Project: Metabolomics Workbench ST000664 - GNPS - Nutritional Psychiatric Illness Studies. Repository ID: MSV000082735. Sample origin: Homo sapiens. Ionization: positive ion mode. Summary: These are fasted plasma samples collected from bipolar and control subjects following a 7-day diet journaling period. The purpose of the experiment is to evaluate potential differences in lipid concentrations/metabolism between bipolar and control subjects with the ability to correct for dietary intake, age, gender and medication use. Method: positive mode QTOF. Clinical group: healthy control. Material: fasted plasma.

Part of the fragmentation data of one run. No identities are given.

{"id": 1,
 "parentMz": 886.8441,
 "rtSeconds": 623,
 "ms2": [
  {"MZ": 589.514, "I": 1000},
  {"MZ": 587.499, "I": 664},
  {"MZ": 601.514, "I": 583},
  {"MZ": 599.499, "I": 544},
  {"MZ": 869.751, "I": 402},
  {"MZ": 591.530, "I": 146},
  {"MZ": 613.513, "I": 79},
  {"MZ": 575.499, "I": 65},
  {"MZ": 603.530, "I": 65},
  {"MZ": 563.498, "I": 52},
  {"MZ": 851.741, "I": 51},
  {"MZ": 868.840, "I": 50},
  {"MZ": 615.529, "I": 41},
  {"MZ": 263.237, "I": 36},
  {"MZ": 627.530, "I": 36},
  {"MZ": 573.484, "I": 36}
]}

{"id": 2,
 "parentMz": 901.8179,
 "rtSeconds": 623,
 "ms2": [
  {"MZ": 579.521, "I": 1000},
  {"MZ": 884.761, "I": 919},
  {"MZ": 602.514, "I": 797},
  {"MZ": 580.524, "I": 712},
  {"MZ": 578.517, "I": 701},
  {"MZ": 601.508, "I": 685},
  {"MZ": 604.529, "I": 448},
  {"MZ": 603.524, "I": 424},
  {"MZ": 627.522, "I": 378},
  {"MZ": 600.497, "I": 346},
  {"MZ": 628.526, "I": 346},
  {"MZ": 577.510, "I": 303},
  {"MZ": 605.539, "I": 163},
  {"MZ": 626.518, "I": 154},
  {"MZ": 599.500, "I": 119},
  {"MZ": 606.538, "I": 112},
  {"MZ": 576.501, "I": 112},
  {"MZ": 866.751, "I": 95},
  {"MZ": 59.063, "I": 77},
  {"MZ": 288.239, "I": 75},
  {"MZ": 340.292, "I": 69},
  {"MZ": 597.862, "I": 65}
]}

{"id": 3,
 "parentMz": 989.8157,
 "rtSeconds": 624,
 "ms2": [
  {"MZ": 929.698, "I": 1000},
  {"MZ": 989.823, "I": 568},
  {"MZ": 930.701, "I": 174},
  {"MZ": 549.479, "I": 43}
]}

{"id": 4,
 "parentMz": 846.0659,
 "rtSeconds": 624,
 "ms2": [
  {"MZ": 549.487, "I": 1000},
  {"MZ": 547.476, "I": 823},
  {"MZ": 573.481, "I": 802},
  {"MZ": 575.501, "I": 798},
  {"MZ": 601.513, "I": 791},
  {"MZ": 827.699, "I": 645},
  {"MZ": 828.692, "I": 201},
  {"MZ": 551.504, "I": 192},
  {"MZ": 547.456, "I": 191},
  {"MZ": 548.482, "I": 158},
  {"MZ": 828.754, "I": 134},
  {"MZ": 827.676, "I": 134},
  {"MZ": 571.484, "I": 112},
  {"MZ": 550.494, "I": 109},
  {"MZ": 548.513, "I": 109},
  {"MZ": 828.842, "I": 101},
  {"MZ": 577.503, "I": 84},
  {"MZ": 545.451, "I": 82},
  {"MZ": 524.489, "I": 80},
  {"MZ": 548.463, "I": 80},
  {"MZ": 828.803, "I": 67},
  {"MZ": 184.075, "I": 63}
]}

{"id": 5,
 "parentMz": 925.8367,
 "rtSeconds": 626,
 "ms2": [
  {"MZ": 604.533, "I": 1000},
  {"MZ": 908.768, "I": 680},
  {"MZ": 626.517, "I": 664},
  {"MZ": 603.530, "I": 564},
  {"MZ": 652.532, "I": 368},
  {"MZ": 625.513, "I": 315},
  {"MZ": 578.517, "I": 273},
  {"MZ": 628.532, "I": 216},
  {"MZ": 577.513, "I": 170},
  {"MZ": 651.525, "I": 158},
  {"MZ": 624.501, "I": 134},
  {"MZ": 602.517, "I": 121},
  {"MZ": 339.287, "I": 94},
  {"MZ": 287.236, "I": 92},
  {"MZ": 627.528, "I": 92},
  {"MZ": 576.500, "I": 83},
  {"MZ": 601.514, "I": 63},
  {"MZ": 313.254, "I": 61},
  {"MZ": 203.179, "I": 60},
  {"MZ": 269.225, "I": 58},
  {"MZ": 623.496, "I": 55},
  {"MZ": 890.758, "I": 51}
]}

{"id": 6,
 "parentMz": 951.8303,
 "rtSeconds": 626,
 "ms2": [
  {"MZ": 934.782, "I": 1000},
  {"MZ": 652.531, "I": 990},
  {"MZ": 604.533, "I": 501},
  {"MZ": 654.547, "I": 416},
  {"MZ": 651.528, "I": 413},
  {"MZ": 602.518, "I": 390},
  {"MZ": 603.530, "I": 336},
  {"MZ": 601.515, "I": 224},
  {"MZ": 653.543, "I": 192},
  {"MZ": 630.546, "I": 147},
  {"MZ": 678.549, "I": 136},
  {"MZ": 650.519, "I": 120},
  {"MZ": 626.517, "I": 80},
  {"MZ": 576.505, "I": 80},
  {"MZ": 916.780, "I": 78},
  {"MZ": 628.534, "I": 72},
  {"MZ": 629.542, "I": 72},
  {"MZ": 313.253, "I": 68},
  {"MZ": 339.286, "I": 62},
  {"MZ": 578.512, "I": 60},
  {"MZ": 677.541, "I": 57},
  {"MZ": 649.511, "I": 55}
]}

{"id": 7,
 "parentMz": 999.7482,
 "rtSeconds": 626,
 "ms2": [
  {"MZ": 195.035, "I": 1000},
  {"MZ": 999.743, "I": 869},
  {"MZ": 982.693, "I": 65},
  {"MZ": 143.115, "I": 65},
  {"MZ": 939.726, "I": 64},
  {"MZ": 879.740, "I": 58},
  {"MZ": 100.114, "I": 51},
  {"MZ": 601.514, "I": 48},
  {"MZ": 905.739, "I": 48},
  {"MZ": 577.502, "I": 40},
  {"MZ": 116.967, "I": 38},
  {"MZ": 957.742, "I": 37}
]}

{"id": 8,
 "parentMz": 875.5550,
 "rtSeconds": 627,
 "ms2": [
  {"MZ": 602.516, "I": 1000},
  {"MZ": 576.501, "I": 942},
  {"MZ": 575.497, "I": 921},
  {"MZ": 601.513, "I": 900},
  {"MZ": 578.516, "I": 823},
  {"MZ": 577.513, "I": 810},
  {"MZ": 858.755, "I": 421},
  {"MZ": 604.532, "I": 302},
  {"MZ": 603.532, "I": 175},
  {"MZ": 263.237, "I": 81},
  {"MZ": 840.744, "I": 74},
  {"MZ": 872.969, "I": 69},
  {"MZ": 265.252, "I": 48},
  {"MZ": 313.273, "I": 44},
  {"MZ": 339.288, "I": 40},
  {"MZ": 264.240, "I": 36},
  {"MZ": 574.486, "I": 31},
  {"MZ": 239.237, "I": 30}
]}

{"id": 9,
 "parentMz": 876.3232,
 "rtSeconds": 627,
 "ms2": [
  {"MZ": 602.518, "I": 1000},
  {"MZ": 576.502, "I": 985},
  {"MZ": 578.517, "I": 846},
  {"MZ": 577.510, "I": 662},
  {"MZ": 575.499, "I": 490},
  {"MZ": 601.514, "I": 431},
  {"MZ": 603.522, "I": 402},
  {"MZ": 579.521, "I": 289},
  {"MZ": 604.533, "I": 126},
  {"MZ": 858.755, "I": 121},
  {"MZ": 859.757, "I": 87},
  {"MZ": 605.536, "I": 45},
  {"MZ": 263.237, "I": 33}
]}

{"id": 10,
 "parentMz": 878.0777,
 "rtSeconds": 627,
 "ms2": [
  {"MZ": 578.512, "I": 1000},
  {"MZ": 577.507, "I": 928},
  {"MZ": 603.521, "I": 851},
  {"MZ": 604.525, "I": 796},
  {"MZ": 579.520, "I": 723},
  {"MZ": 580.524, "I": 583},
  {"MZ": 576.503, "I": 495},
  {"MZ": 602.518, "I": 427},
  {"MZ": 860.762, "I": 251},
  {"MZ": 575.499, "I": 120},
  {"MZ": 605.536, "I": 107},
  {"MZ": 606.538, "I": 94},
  {"MZ": 601.514, "I": 82},
  {"MZ": 842.751, "I": 41},
  {"MZ": 874.967, "I": 35}
]}

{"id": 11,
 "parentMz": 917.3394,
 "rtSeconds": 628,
 "ms2": [
  {"MZ": 612.881, "I": 1000},
  {"MZ": 917.337, "I": 978},
  {"MZ": 613.888, "I": 679},
  {"MZ": 611.875, "I": 120},
  {"MZ": 614.891, "I": 73}
]}

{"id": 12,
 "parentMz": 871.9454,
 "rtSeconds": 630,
 "ms2": [
  {"MZ": 574.585, "I": 1000},
  {"MZ": 575.499, "I": 994},
  {"MZ": 572.566, "I": 756},
  {"MZ": 574.486, "I": 721},
  {"MZ": 573.483, "I": 575},
  {"MZ": 854.712, "I": 553},
  {"MZ": 599.494, "I": 546},
  {"MZ": 601.517, "I": 515},
  {"MZ": 854.822, "I": 426},
  {"MZ": 600.604, "I": 390},
  {"MZ": 598.594, "I": 340},
  {"MZ": 598.502, "I": 292},
  {"MZ": 576.505, "I": 268},
  {"MZ": 599.521, "I": 259},
  {"MZ": 854.756, "I": 252},
  {"MZ": 600.511, "I": 227},
  {"MZ": 550.508, "I": 202},
  {"MZ": 252.272, "I": 200},
  {"MZ": 857.769, "I": 194},
  {"MZ": 577.504, "I": 191},
  {"MZ": 813.684, "I": 189},
  {"MZ": 813.625, "I": 151}
]}

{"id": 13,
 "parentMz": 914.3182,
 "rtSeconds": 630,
 "ms2": [
  {"MZ": 914.318, "I": 1000},
  {"MZ": 610.869, "I": 371},
  {"MZ": 609.862, "I": 360},
  {"MZ": 611.875, "I": 292},
  {"MZ": 612.880, "I": 162},
  {"MZ": 613.885, "I": 68},
  {"MZ": 601.506, "I": 35},
  {"MZ": 603.521, "I": 33},
  {"MZ": 895.859, "I": 32},
  {"MZ": 608.854, "I": 31},
  {"MZ": 599.495, "I": 26},
  {"MZ": 627.520, "I": 22},
  {"MZ": 592.531, "I": 22},
  {"MZ": 577.507, "I": 19}
]}

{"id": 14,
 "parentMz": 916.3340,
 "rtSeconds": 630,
 "ms2": [
  {"MZ": 916.329, "I": 1000},
  {"MZ": 611.874, "I": 663},
  {"MZ": 612.881, "I": 602},
  {"MZ": 613.886, "I": 246},
  {"MZ": 610.865, "I": 71},
  {"MZ": 59.064, "I": 55},
  {"MZ": 614.888, "I": 26}
]}

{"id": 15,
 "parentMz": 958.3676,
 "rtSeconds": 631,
 "ms2": [
  {"MZ": 958.363, "I": 1000},
  {"MZ": 59.064, "I": 68},
  {"MZ": 100.113, "I": 21},
  {"MZ": 603.528, "I": 10},
  {"MZ": 601.506, "I": 10},
  {"MZ": 883.766, "I": 9},
  {"MZ": 601.523, "I": 8}
]}

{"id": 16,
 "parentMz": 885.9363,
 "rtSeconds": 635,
 "ms2": [
  {"MZ": 563.493, "I": 1000},
  {"MZ": 589.517, "I": 892},
  {"MZ": 603.533, "I": 674},
  {"MZ": 577.516, "I": 524},
  {"MZ": 565.520, "I": 320},
  {"MZ": 575.503, "I": 308},
  {"MZ": 588.614, "I": 231},
  {"MZ": 591.516, "I": 219},
  {"MZ": 265.255, "I": 179},
  {"MZ": 605.533, "I": 126},
  {"MZ": 586.600, "I": 124},
  {"MZ": 587.491, "I": 107},
  {"MZ": 591.540, "I": 89},
  {"MZ": 577.495, "I": 88},
  {"MZ": 603.498, "I": 88},
  {"MZ": 600.486, "I": 72},
  {"MZ": 586.566, "I": 71},
  {"MZ": 563.538, "I": 70},
  {"MZ": 561.500, "I": 70},
  {"MZ": 575.479, "I": 68},
  {"MZ": 629.521, "I": 64},
  {"MZ": 628.522, "I": 55}
]}

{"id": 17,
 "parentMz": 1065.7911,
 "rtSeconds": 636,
 "ms2": [
  {"MZ": 1065.797, "I": 1000},
  {"MZ": 195.036, "I": 996},
  {"MZ": 907.763, "I": 118},
  {"MZ": 903.805, "I": 102},
  {"MZ": 881.719, "I": 95},
  {"MZ": 877.798, "I": 95},
  {"MZ": 882.757, "I": 89},
  {"MZ": 881.755, "I": 62},
  {"MZ": 877.764, "I": 57},
  {"MZ": 871.711, "I": 51},
  {"MZ": 1048.712, "I": 47},
  {"MZ": 116.967, "I": 47},
  {"MZ": 883.737, "I": 46},
  {"MZ": 878.789, "I": 34},
  {"MZ": 184.072, "I": 32},
  {"MZ": 134.977, "I": 30}
]}

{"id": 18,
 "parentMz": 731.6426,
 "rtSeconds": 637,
 "ms2": [
  {"MZ": 731.642, "I": 1000},
  {"MZ": 59.063, "I": 325},
  {"MZ": 184.073, "I": 111},
  {"MZ": 185.081, "I": 15}
]}

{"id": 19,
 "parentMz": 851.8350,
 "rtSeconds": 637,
 "ms2": [
  {"MZ": 578.516, "I": 1000},
  {"MZ": 552.501, "I": 776},
  {"MZ": 577.513, "I": 732},
  {"MZ": 551.499, "I": 577},
  {"MZ": 550.487, "I": 139},
  {"MZ": 606.549, "I": 86},
  {"MZ": 549.484, "I": 73},
  {"MZ": 580.532, "I": 66},
  {"MZ": 834.754, "I": 49},
  {"MZ": 849.044, "I": 38},
  {"MZ": 579.529, "I": 34},
  {"MZ": 605.544, "I": 34},
  {"MZ": 239.237, "I": 32}
]}

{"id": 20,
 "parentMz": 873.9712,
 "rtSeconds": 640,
 "ms2": [
  {"MZ": 576.503, "I": 1000},
  {"MZ": 575.499, "I": 826},
  {"MZ": 600.503, "I": 643},
  {"MZ": 601.513, "I": 455},
  {"MZ": 856.737, "I": 424},
  {"MZ": 577.512, "I": 395},
  {"MZ": 574.489, "I": 311},
  {"MZ": 602.516, "I": 252},
  {"MZ": 599.499, "I": 230},
  {"MZ": 578.521, "I": 199},
  {"MZ": 573.489, "I": 131},
  {"MZ": 574.587, "I": 101},
  {"MZ": 856.858, "I": 89},
  {"MZ": 600.607, "I": 81},
  {"MZ": 603.533, "I": 79},
  {"MZ": 552.504, "I": 68},
  {"MZ": 838.727, "I": 64},
  {"MZ": 576.606, "I": 60},
  {"MZ": 263.237, "I": 55},
  {"MZ": 551.500, "I": 37},
  {"MZ": 857.739, "I": 37},
  {"MZ": 549.482, "I": 33}
]}

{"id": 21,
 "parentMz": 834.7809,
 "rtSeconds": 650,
 "ms2": [
  {"MZ": 561.517, "I": 1000},
  {"MZ": 834.782, "I": 794},
  {"MZ": 537.519, "I": 555},
  {"MZ": 563.534, "I": 222},
  {"MZ": 575.502, "I": 208},
  {"MZ": 535.499, "I": 134},
  {"MZ": 817.761, "I": 120},
  {"MZ": 774.566, "I": 43},
  {"MZ": 577.515, "I": 43},
  {"MZ": 369.357, "I": 43},
  {"MZ": 589.542, "I": 42},
  {"MZ": 591.565, "I": 34},
  {"MZ": 184.071, "I": 33},
  {"MZ": 589.576, "I": 33}
]}

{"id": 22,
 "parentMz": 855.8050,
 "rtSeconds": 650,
 "ms2": [
  {"MZ": 855.797, "I": 1000},
  {"MZ": 581.533, "I": 236},
  {"MZ": 582.536, "I": 211},
  {"MZ": 553.505, "I": 151},
  {"MZ": 580.533, "I": 121},
  {"MZ": 554.511, "I": 100},
  {"MZ": 552.500, "I": 81},
  {"MZ": 551.500, "I": 19},
  {"MZ": 579.531, "I": 16},
  {"MZ": 609.573, "I": 14},
  {"MZ": 610.569, "I": 13},
  {"MZ": 567.525, "I": 8},
  {"MZ": 853.026, "I": 8}
]}

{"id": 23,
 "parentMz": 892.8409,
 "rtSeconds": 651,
 "ms2": [
  {"MZ": 593.540, "I": 1000},
  {"MZ": 592.533, "I": 685},
  {"MZ": 605.539, "I": 478},
  {"MZ": 619.557, "I": 453},
  {"MZ": 591.529, "I": 445},
  {"MZ": 604.532, "I": 352},
  {"MZ": 577.515, "I": 314},
  {"MZ": 579.521, "I": 139},
  {"MZ": 603.528, "I": 136},
  {"MZ": 618.548, "I": 133},
  {"MZ": 578.518, "I": 126},
  {"MZ": 590.516, "I": 98},
  {"MZ": 595.553, "I": 78},
  {"MZ": 607.558, "I": 61},
  {"MZ": 606.545, "I": 58},
  {"MZ": 594.547, "I": 57},
  {"MZ": 617.551, "I": 51},
  {"MZ": 563.499, "I": 38},
  {"MZ": 875.778, "I": 34},
  {"MZ": 565.512, "I": 33},
  {"MZ": 827.643, "I": 33}
]}

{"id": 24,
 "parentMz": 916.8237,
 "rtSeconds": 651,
 "ms2": [
  {"MZ": 916.823, "I": 1000},
  {"MZ": 617.546, "I": 396},
  {"MZ": 603.528, "I": 270},
  {"MZ": 619.559, "I": 118},
  {"MZ": 615.528, "I": 87},
  {"MZ": 898.879, "I": 69},
  {"MZ": 605.539, "I": 66},
  {"MZ": 601.513, "I": 59},
  {"MZ": 629.542, "I": 42},
  {"MZ": 899.799, "I": 40},
  {"MZ": 631.555, "I": 35},
  {"MZ": 589.516, "I": 30},
  {"MZ": 591.531, "I": 29},
  {"MZ": 577.513, "I": 22},
  {"MZ": 643.564, "I": 21},
  {"MZ": 575.493, "I": 17},
  {"MZ": 265.251, "I": 12}
]}

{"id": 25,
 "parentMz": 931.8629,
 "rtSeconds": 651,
 "ms2": [
  {"MZ": 632.564, "I": 1000},
  {"MZ": 604.534, "I": 591},
  {"MZ": 631.561, "I": 549},
  {"MZ": 603.530, "I": 353},
  {"MZ": 914.815, "I": 132},
  {"MZ": 630.548, "I": 123},
  {"MZ": 606.548, "I": 76},
  {"MZ": 658.578, "I": 74},
  {"MZ": 629.545, "I": 61},
  {"MZ": 634.581, "I": 55},
  {"MZ": 605.544, "I": 39},
  {"MZ": 576.503, "I": 33},
  {"MZ": 578.518, "I": 32},
  {"MZ": 657.576, "I": 30}
]}

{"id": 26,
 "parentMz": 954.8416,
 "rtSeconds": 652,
 "ms2": [
  {"MZ": 954.839, "I": 1000},
  {"MZ": 633.575, "I": 190},
  {"MZ": 653.545, "I": 117},
  {"MZ": 937.811, "I": 101},
  {"MZ": 655.560, "I": 79},
  {"MZ": 605.546, "I": 70},
  {"MZ": 627.529, "I": 38},
  {"MZ": 625.515, "I": 21},
  {"MZ": 287.237, "I": 18},
  {"MZ": 631.562, "I": 17},
  {"MZ": 681.578, "I": 15},
  {"MZ": 607.560, "I": 14},
  {"MZ": 657.574, "I": 14},
  {"MZ": 269.226, "I": 11},
  {"MZ": 341.305, "I": 11},
  {"MZ": 203.179, "I": 10},
  {"MZ": 599.499, "I": 9},
  {"MZ": 315.268, "I": 9},
  {"MZ": 603.526, "I": 8},
  {"MZ": 367.320, "I": 7},
  {"MZ": 339.287, "I": 7},
  {"MZ": 760.586, "I": 7}
]}

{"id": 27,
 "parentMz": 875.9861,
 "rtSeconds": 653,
 "ms2": [
  {"MZ": 602.517, "I": 1000},
  {"MZ": 576.503, "I": 987},
  {"MZ": 577.514, "I": 915},
  {"MZ": 578.518, "I": 816},
  {"MZ": 575.498, "I": 550},
  {"MZ": 601.515, "I": 420},
  {"MZ": 603.530, "I": 348},
  {"MZ": 858.757, "I": 168},
  {"MZ": 604.534, "I": 132},
  {"MZ": 579.530, "I": 58},
  {"MZ": 263.240, "I": 32},
  {"MZ": 551.500, "I": 31}
]}

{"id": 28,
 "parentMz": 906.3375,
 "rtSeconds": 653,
 "ms2": [
  {"MZ": 606.549, "I": 1000},
  {"MZ": 604.534, "I": 695},
  {"MZ": 605.544, "I": 650},
  {"MZ": 607.555, "I": 358},
  {"MZ": 603.531, "I": 319},
  {"MZ": 632.565, "I": 95},
  {"MZ": 577.516, "I": 89},
  {"MZ": 578.519, "I": 77},
  {"MZ": 633.575, "I": 70},
  {"MZ": 608.565, "I": 69},
  {"MZ": 631.561, "I": 36},
  {"MZ": 888.803, "I": 33}
]}

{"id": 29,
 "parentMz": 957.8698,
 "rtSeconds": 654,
 "ms2": [
  {"MZ": 957.858, "I": 1000},
  {"MZ": 658.579, "I": 213},
  {"MZ": 660.596, "I": 116},
  {"MZ": 602.518, "I": 105},
  {"MZ": 657.577, "I": 96},
  {"MZ": 940.830, "I": 71},
  {"MZ": 601.515, "I": 68},
  {"MZ": 604.535, "I": 53},
  {"MZ": 659.595, "I": 52},
  {"MZ": 630.549, "I": 40},
  {"MZ": 603.530, "I": 36},
  {"MZ": 632.563, "I": 25},
  {"MZ": 629.547, "I": 19},
  {"MZ": 684.592, "I": 13},
  {"MZ": 656.562, "I": 12},
  {"MZ": 606.549, "I": 11},
  {"MZ": 631.562, "I": 11},
  {"MZ": 576.506, "I": 10},
  {"MZ": 636.597, "I": 9},
  {"MZ": 605.544, "I": 9},
  {"MZ": 607.556, "I": 8},
  {"MZ": 686.609, "I": 8}
]}

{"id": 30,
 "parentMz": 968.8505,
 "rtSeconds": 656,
 "ms2": [
  {"MZ": 968.852, "I": 1000},
  {"MZ": 631.562, "I": 220},
  {"MZ": 883.757, "I": 130},
  {"MZ": 633.576, "I": 128},
  {"MZ": 603.531, "I": 126},
  {"MZ": 671.593, "I": 114},
  {"MZ": 629.550, "I": 100},
  {"MZ": 601.512, "I": 85},
  {"MZ": 599.493, "I": 57},
  {"MZ": 951.841, "I": 53},
  {"MZ": 910.788, "I": 48},
  {"MZ": 647.588, "I": 48},
  {"MZ": 883.727, "I": 47},
  {"MZ": 669.581, "I": 42},
  {"MZ": 951.867, "I": 38},
  {"MZ": 673.612, "I": 37},
  {"MZ": 605.535, "I": 37},
  {"MZ": 653.559, "I": 37},
  {"MZ": 657.559, "I": 32},
  {"MZ": 627.538, "I": 31},
  {"MZ": 695.593, "I": 29},
  {"MZ": 886.777, "I": 28}
]}
